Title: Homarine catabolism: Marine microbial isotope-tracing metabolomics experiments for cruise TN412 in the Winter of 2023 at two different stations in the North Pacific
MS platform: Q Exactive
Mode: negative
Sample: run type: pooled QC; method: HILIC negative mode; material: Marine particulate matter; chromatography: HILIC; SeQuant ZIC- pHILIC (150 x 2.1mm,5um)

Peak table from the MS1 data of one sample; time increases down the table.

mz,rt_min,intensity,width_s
144.056,2.48,2.1e5,14
121.040,2.48,1.9e5,26
189.078,2.48,1.8e5,12
187.062,2.48,1.3e5,13
206.046,2.48,1.1e5,62
92.032,2.48,1.0e5,16
137.046,2.48,8.9e4,15
142.040,2.48,7.1e4,13
115.029,2.48,6.4e4,13
239.105,2.48,5.3e4,28
199.073,2.48,5.0e4,28
119.035,2.48,4.5e4,5
114.935,2.52,6.3e4,11
61.027,2.52,6.0e4,7
94.029,2.53,1.2e5,21
121.059,2.53,5.0e4,11
199.170,2.53,4.5e4,12
212.131,2.56,5.0e4,18
95.975,2.56,5.0e4,5
162.902,2.56,4.9e4,8
74.993,2.58,2.3e5,26
211.912,2.58,5.0e4,26
771.744,2.58,4.4e4,11
61.001,2.61,3.4e5,15
113.023,2.61,6.2e4,18
76.987,2.62,1.6e5,14
84.019,2.64,1.1e5,24
61.027,2.64,7.2e4,19
90.970,2.64,4.5e4,14
178.073,2.64,4.2e4,5
124.001,2.65,6.7e4,29
738.758,2.65,5.7e4,10
401.370,2.65,5.5e4,20
122.035,2.67,3.6e5,11
124.051,2.67,2.7e5,16
146.071,2.67,2.3e5,7
90.009,2.67,2.1e5,6
99.019,2.67,1.4e5,12
110.043,2.67,1.2e5,6
117.020,2.67,6.2e4,10
